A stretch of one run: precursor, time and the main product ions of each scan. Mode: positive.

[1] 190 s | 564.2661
big peaks [> 20 %] at m/z 120.080, 187.108, 231.117, 249.122, 288.156.
mid-size peaks [5–20 %] at m/z 127.083, 138.053, 153.103, 171.112, 185.166, 186.093, 188.108, 210.159, 232.115, 270.137, 277.111, 371.875, 378.162, 392.831, 411.226, 435.185, 438.823, 440.945, 483.575, 485.413, 488.769, 522.774, 564.268.

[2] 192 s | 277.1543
big peaks [> 20 %] at m/z 198.931, 216.940, 234.952, 252.962.
mid-size peaks [5–20 %] at m/z 152.948, 180.948, 200.926, 217.936, 235.952, 239.953, 257.968.
small peaks [≤ 5 %] at m/z 134.941, 212.915, 236.952, 248.940.

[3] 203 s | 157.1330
big peaks [> 20 %] at m/z 106.961, 115.967, 116.927, 124.973, 133.978, 142.983.
mid-size peaks [5–20 %] at m/z 88.953, 97.957, 106.992, 107.969, 116.975, 120.938, 125.981, 134.942, 134.977, 136.940, 136.973, 138.952, 143.979, 151.992, 152.947.

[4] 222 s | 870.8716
big peaks [> 20 %] at m/z 136.079, 560.032, 696.677, 744.550, 769.665, 819.096, 831.874, 839.108, 843.452, 843.641, 845.607, 848.866, 849.363, 850.107, 851.342, 854.614, 854.864, 855.025, 859.588, 860.123, 861.147, 863.092, 865.364, 865.653, 867.380, 868.127, 868.809, 870.875.

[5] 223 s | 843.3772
big peaks [> 20 %] at m/z 843.377.
mid-size peaks [5–20 %] at m/z 120.079, 130.065, 159.091, 829.359, 833.115, 836.381, 837.138, 837.599.
small peaks [≤ 5 %] at m/z 136.079, 702.494, 765.583, 810.864, 825.860, 832.087, 832.126, 832.359, 832.638, 836.619, 836.810, 836.859, 837.876, 838.876, 839.159, 839.383, 839.802, 840.242, 840.361.

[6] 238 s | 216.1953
big peaks [> 20 %] at m/z 164.925, 191.943, 200.949, 201.945, 216.197.
mid-size peaks [5–20 %] at m/z 89.961, 99.955, 104.071, 116.932, 124.991, 132.926, 134.936, 135.942, 136.977, 138.953, 140.918, 142.987, 154.061, 157.035, 166.029, 166.936, 168.910, 175.935, 182.937, 183.939, 193.951, 200.255, 203.879.

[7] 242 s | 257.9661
big peaks [> 20 %] at m/z 198.929, 216.940, 234.952, 235.945.
mid-size peaks [5–20 %] at m/z 115.965, 122.104, 133.981, 134.940, 158.927, 164.974, 174.937, 180.112, 180.917, 194.912, 206.965, 208.918, 212.922, 214.913, 217.933, 230.931, 232.927, 236.949, 238.931, 239.928, 242.934, 248.945, 250.935, 252.951.

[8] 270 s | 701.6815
big peaks [> 20 %] at m/z 701.679.
mid-size peaks [5–20 %] at m/z 112.088, 140.116, 650.666, 672.158, 672.655, 679.144, 679.644.
small peaks [≤ 5 %] at m/z 97.077, 98.095, 157.149, 369.018, 421.703, 524.357, 563.576, 619.714, 621.151, 631.717, 633.283, 635.587, 637.032, 650.171, 651.670, 673.692, 673.993, 680.655, 698.374, 699.654.

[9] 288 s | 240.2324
big peaks [> 20 %] at m/z 240.233.
mid-size peaks [5–20 %] at m/z 116.934, 134.947, 156.973, 159.939, 173.969, 183.168, 191.942, 193.938, 195.041, 195.130, 200.133, 202.950, 203.025, 211.962, 223.950, 227.954.
small peaks [≤ 5 %] at m/z 226.921.

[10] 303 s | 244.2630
big peaks [> 20 %] at m/z 239.935, 244.264.
mid-size peaks [5–20 %] at m/z 172.069, 173.932, 175.933, 176.897, 177.899, 185.902, 191.939, 193.923, 193.949, 194.909, 195.923, 200.949, 203.915, 210.950, 212.917, 213.918, 216.974, 221.927, 222.925, 223.923, 228.948, 230.930, 232.944, 240.947.
small peaks [≤ 5 %] at m/z 205.919, 214.924.

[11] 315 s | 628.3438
big peaks [> 20 %] at m/z 628.341.
mid-size peaks [5–20 %] at m/z 177.109, 408.838, 524.805, 529.329, 530.783, 563.754, 566.795, 585.184, 588.775, 615.979, 625.328, 625.830.
small peaks [≤ 5 %] at m/z 350.865, 548.793, 607.820, 625.788.

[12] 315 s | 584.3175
big peaks [> 20 %] at m/z 584.319.
mid-size peaks [5–20 %] at m/z 133.086, 428.854, 446.856, 463.249, 468.309, 469.786, 472.815, 509.461, 514.778, 552.785, 581.308.
small peaks [≤ 5 %] at m/z 350.870, 389.873, 432.855, 447.852, 464.903, 465.883, 540.782.

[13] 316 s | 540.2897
big peaks [> 20 %] at m/z 446.865, 540.291.
mid-size peaks [5–20 %] at m/z 177.117, 299.901, 320.897, 329.883, 332.867, 350.878, 368.884, 392.827, 398.865, 409.124, 410.841, 412.784, 420.831, 428.851, 449.839, 464.875, 465.870, 490.831, 498.505, 498.993, 508.025, 509.494, 521.094, 537.292, 537.784, 538.284.

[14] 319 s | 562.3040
big peaks [> 20 %] at m/z 562.304.
mid-size peaks [5–20 %] at m/z 559.289, 559.805.
small peaks [≤ 5 %] at m/z 105.065, 263.109, 317.158, 388.893, 393.312, 428.852, 441.295, 446.851, 506.363, 526.771, 551.316, 552.798, 560.296.

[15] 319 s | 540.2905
big peaks [> 20 %] at m/z 540.289.
mid-size peaks [5–20 %] at m/z 124.079, 177.111, 368.885, 375.193, 410.848, 446.868, 464.874, 498.483, 507.498, 537.280.
small peaks [≤ 5 %] at m/z 146.095, 334.853, 360.380, 383.702, 393.309, 414.806, 437.204, 446.415, 460.538, 478.184, 500.593, 510.326, 510.803, 516.716, 537.779, 538.282, 538.771.

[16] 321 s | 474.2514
big peaks [> 20 %] at m/z 474.249.
mid-size peaks [5–20 %] at m/z 232.128, 394.846, 471.743.
small peaks [≤ 5 %] at m/z 149.057, 221.137, 223.055, 269.158, 269.907, 374.282, 377.298, 379.871, 395.863, 403.443, 412.193, 412.874, 425.323, 427.292, 430.884, 431.890, 433.848, 437.853, 438.336, 448.813, 464.247, 467.335, 471.239, 472.245.

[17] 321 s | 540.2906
big peaks [> 20 %] at m/z 464.869, 540.289.
mid-size peaks [5–20 %] at m/z 332.863, 350.893, 368.888, 390.365, 392.843, 411.414, 424.493, 428.855, 437.190, 438.191, 439.202, 446.865, 464.468, 466.868, 480.479, 482.879, 489.499, 493.314, 498.491, 498.995, 507.512, 510.000, 516.229, 537.793, 538.266.

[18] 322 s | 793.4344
big peaks [> 20 %] at m/z 793.434.
mid-size peaks [5–20 %] at m/z 371.320.
small peaks [≤ 5 %] at m/z 437.197, 720.327.

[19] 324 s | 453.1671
big peaks [> 20 %] at m/z 453.168.
mid-size peaks [5–20 %] at m/z 80.942, 129.130, 273.856, 315.847, 351.366, 351.870, 363.199, 368.880, 370.882, 378.839, 379.838, 388.365, 395.792, 396.857, 399.428, 403.373, 408.827, 408.877, 414.852, 415.856, 423.823, 428.965, 432.870, 437.880, 450.877.
small peaks [≤ 5 %] at m/z 276.904, 412.866.

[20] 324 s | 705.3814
big peaks [> 20 %] at m/z 705.384.
mid-size peaks [5–20 %] at m/z 193.127, 343.184, 512.974, 554.250, 626.760, 628.758, 703.693.
small peaks [≤ 5 %] at m/z 361.176, 670.082, 703.312.

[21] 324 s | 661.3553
big peaks [> 20 %] at m/z 661.355.
mid-size peaks [5–20 %] at m/z 391.190, 489.135, 528.781, 543.446, 543.789, 550.110, 594.777, 612.200.

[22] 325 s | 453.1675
big peaks [> 20 %] at m/z 453.168.
mid-size peaks [5–20 %] at m/z 95.082, 310.919, 327.874, 342.876, 366.861, 370.815, 378.839, 388.849, 395.834, 396.843, 414.853, 415.863, 428.839, 432.862, 446.844.
small peaks [≤ 5 %] at m/z 107.093, 336.878, 352.758, 362.198, 365.169, 368.013, 368.356, 385.853, 395.681, 397.843, 424.995, 426.844.

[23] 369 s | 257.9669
big peaks [> 20 %] at m/z 198.926, 216.936, 234.951.
mid-size peaks [5–20 %] at m/z 48.935, 133.979, 158.930, 171.921, 176.943, 182.936, 185.013, 193.068, 194.905, 199.924, 200.927, 201.916, 204.021, 212.918, 214.913, 218.938, 220.927, 230.922, 232.929, 233.962, 235.936, 236.949, 252.953, 256.293, 257.964.

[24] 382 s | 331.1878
big peaks [> 20 %] at m/z 331.187.
mid-size peaks [5–20 %] at m/z 171.009, 193.945, 215.897, 219.206, 226.901, 226.982, 230.933, 238.894, 241.934, 247.891, 254.874, 262.928, 263.882, 269.923, 270.924, 278.165, 289.886, 289.910, 290.898, 300.898, 308.901, 316.901, 318.039, 320.886, 322.895.
small peaks [≤ 5 %] at m/z 136.930, 309.894.

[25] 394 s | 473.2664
big peaks [> 20 %] at m/z 195.005, 313.276, 369.140, 405.160, 415.220, 428.177, 433.234.
mid-size peaks [5–20 %] at m/z 145.997, 207.075, 314.280, 351.132, 387.146, 392.148, 411.807, 423.173, 428.655, 429.189, 430.897, 432.864, 434.237, 446.184, 447.197, 447.702, 449.206, 451.754, 452.247, 462.153, 473.267.

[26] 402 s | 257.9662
big peaks [> 20 %] at m/z 198.926, 216.936, 234.949.
mid-size peaks [5–20 %] at m/z 115.975, 127.882, 136.929, 158.926, 180.921, 186.927, 190.943, 193.966, 194.910, 196.897, 199.915, 200.930, 208.938, 212.918, 214.917, 218.934, 221.053, 228.921, 229.930, 230.925, 235.943, 236.948, 252.954, 254.951, 256.298.

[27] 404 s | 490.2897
big peaks [> 20 %] at m/z 313.267, 368.882, 410.841, 415.219, 428.852, 429.855, 433.233, 434.234, 446.861, 490.291.
mid-size peaks [5–20 %] at m/z 120.967, 314.855, 317.900, 328.824, 332.868, 350.873, 351.880, 352.873, 387.142, 412.837, 414.891, 419.169, 442.200, 448.856, 464.874, 466.870, 469.324, 484.877.

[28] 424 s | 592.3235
big peaks [> 20 %] at m/z 592.322.
mid-size peaks [5–20 %] at m/z 105.068.
small peaks [≤ 5 %] at m/z 214.125, 229.102, 265.136, 276.141, 309.156, 332.191, 359.882, 361.167, 391.196, 427.218, 440.793, 480.301, 494.838, 495.202, 498.799, 505.876, 509.828, 523.115, 545.285, 548.806, 551.320, 553.819, 559.265, 589.318, 589.799, 589.847.

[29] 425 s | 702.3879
big peaks [> 20 %] at m/z 702.386.
mid-size peaks [5–20 %] at m/z 487.545, 699.384.
small peaks [≤ 5 %] at m/z 640.347, 700.381.

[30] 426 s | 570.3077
big peaks [> 20 %] at m/z 570.308.
mid-size peaks [5–20 %] at m/z 184.109, 192.955, 287.145, 339.174, 362.831, 390.865, 397.209, 419.218, 420.338, 429.856, 443.757, 446.807, 457.744, 484.804, 498.490, 499.572, 506.801, 507.959, 509.443, 516.809, 518.267, 519.112, 530.839, 563.006, 567.305, 567.802, 568.310.

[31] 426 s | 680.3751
big peaks [> 20 %] at m/z 680.376.
mid-size peaks [5–20 %] at m/z 331.214, 488.302, 515.038, 623.261, 653.731, 677.906, 678.353.
small peaks [≤ 5 %] at m/z 243.152, 584.761, 677.362.

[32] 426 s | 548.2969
big peaks [> 20 %] at m/z 548.295.
mid-size peaks [5–20 %] at m/z 271.136, 454.833, 455.042, 464.804, 467.872, 471.452, 475.229, 493.230, 500.461, 502.793, 506.263, 510.770, 545.301, 545.788, 546.300.

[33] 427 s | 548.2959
big peaks [> 20 %] at m/z 548.295.
mid-size peaks [5–20 %] at m/z 105.072, 146.057, 172.961, 200.103, 233.069, 246.996, 287.147, 316.189, 328.659, 359.241, 390.783, 396.052, 412.869, 417.761, 419.222, 431.955, 437.802, 449.830, 463.245, 483.265, 504.928, 506.806, 512.942, 513.779, 545.291, 545.785, 546.295.

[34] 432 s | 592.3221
big peaks [> 20 %] at m/z 592.324.
mid-size peaks [5–20 %] at m/z 589.309, 589.816.
small peaks [≤ 5 %] at m/z 174.084, 195.122, 287.168, 331.670, 369.877, 371.157, 383.197, 419.731, 449.662, 468.383, 481.575, 509.910, 522.998, 530.154, 535.801, 541.945, 542.163, 548.739, 557.551, 562.294, 567.306, 569.077, 587.116, 590.320, 590.818.

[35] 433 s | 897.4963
big peaks [> 20 %] at m/z 897.496.
mid-size peaks [5–20 %] at m/z 185.085, 254.152, 331.173, 629.736, 817.037.

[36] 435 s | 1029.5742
big peaks [> 20 %] at m/z 1029.568.
mid-size peaks [5–20 %] at m/z 95.108, 826.401, 890.572.

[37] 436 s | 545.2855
big peaks [> 20 %] at m/z 105.067, 351.344, 371.160, 375.215, 383.157, 383.344, 383.691, 402.159, 420.188, 428.847, 446.850, 461.125, 463.247, 464.220, 464.871, 480.958, 482.131, 484.868, 497.146, 498.494, 499.142, 507.481, 507.996, 510.500, 520.230, 524.339, 537.821, 545.285.

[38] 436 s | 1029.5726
big peaks [> 20 %] at m/z 1029.574.
small peaks [≤ 5 %] at m/z 874.457, 975.525.

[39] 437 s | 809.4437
big peaks [> 20 %] at m/z 809.447.
mid-size peaks [5–20 %] at m/z 243.127, 271.145, 568.843, 621.717, 699.698.

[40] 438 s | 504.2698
big peaks [> 20 %] at m/z 504.269.
mid-size peaks [5–20 %] at m/z 124.079, 303.135, 371.160, 376.114, 383.152, 401.171, 419.226, 444.846, 453.512, 456.477, 465.157, 482.811, 483.164, 501.264, 501.765, 502.263.
small peaks [≤ 5 %] at m/z 136.924, 138.065, 191.057, 214.121, 292.867, 396.009, 400.144, 417.818, 437.831, 477.899, 481.741.

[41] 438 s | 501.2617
big peaks [> 20 %] at m/z 260.898, 322.888, 350.856, 365.136, 371.159, 378.989, 401.175, 401.283, 424.001, 427.849, 458.334, 463.909, 479.130, 480.156, 494.801, 501.266.

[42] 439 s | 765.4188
big peaks [> 20 %] at m/z 765.421.
mid-size peaks [5–20 %] at m/z 155.074, 228.125, 243.122, 271.159, 384.842, 599.386, 639.622, 665.991, 735.312.
small peaks [≤ 5 %] at m/z 200.102.

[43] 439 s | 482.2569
big peaks [> 20 %] at m/z 482.256.
mid-size peaks [5–20 %] at m/z 141.051, 160.055, 199.090, 279.924, 310.887, 332.844, 339.278, 356.814, 357.855, 358.876, 362.210, 371.163, 389.843, 403.991, 411.061, 424.797, 428.828, 430.931, 435.212, 436.335, 436.821, 444.804, 461.944, 479.255, 479.754, 480.244.
small peaks [≤ 5 %] at m/z 306.158.

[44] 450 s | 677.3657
big peaks [> 20 %] at m/z 677.364.
mid-size peaks [5–20 %] at m/z 171.062, 482.808, 548.784, 578.225, 596.714, 610.202, 642.707.
small peaks [≤ 5 %] at m/z 230.119, 495.900, 506.839, 564.782, 650.726.

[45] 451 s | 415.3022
big peaks [> 20 %] at m/z 415.303.
mid-size peaks [5–20 %] at m/z 77.043, 129.039, 230.929, 275.863, 284.860, 302.875, 303.176, 304.091, 311.831, 318.877, 318.983, 327.870, 328.879, 329.878, 332.158, 332.387, 332.860, 335.824, 351.874, 358.859, 361.858, 366.868, 368.880, 369.177, 375.860, 380.003, 380.116.

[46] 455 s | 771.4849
big peaks [> 20 %] at m/z 771.484.
mid-size peaks [5–20 %] at m/z 632.343, 656.794.

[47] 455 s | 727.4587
big peaks [> 20 %] at m/z 727.458.
mid-size peaks [5–20 %] at m/z 413.807, 480.253, 507.272, 592.985, 648.488, 666.711.

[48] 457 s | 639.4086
big peaks [> 20 %] at m/z 639.407.
mid-size peaks [5–20 %] at m/z 428.854.
small peaks [≤ 5 %] at m/z 249.067, 271.155, 332.867, 371.875, 384.701, 386.897, 392.828, 393.852, 421.868, 430.842, 446.862, 465.872, 467.466, 488.468, 524.044, 536.746, 563.874, 624.254.

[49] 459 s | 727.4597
big peaks [> 20 %] at m/z 727.459.
small peaks [≤ 5 %] at m/z 186.082, 228.130, 287.133, 375.192, 428.687, 536.757, 568.681, 602.582, 607.738, 609.700, 641.342, 642.231, 642.358, 662.734.

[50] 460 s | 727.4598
big peaks [> 20 %] at m/z 727.458.
small peaks [≤ 5 %] at m/z 214.126, 228.125, 271.144, 391.202, 426.052, 454.778, 463.246, 485.794, 522.773, 590.768, 600.850, 606.449, 641.354, 642.349.

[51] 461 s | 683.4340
big peaks [> 20 %] at m/z 683.433.
small peaks [≤ 5 %] at m/z 569.317, 585.771, 595.818, 597.329.

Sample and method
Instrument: maXis
Time: day 14 (visit 2)
Method: C18 reversed-phase UPLC, maXis Q-TOF, positive ESI
Clinical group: chronic periodontitis
Title: Periodontitis
Repository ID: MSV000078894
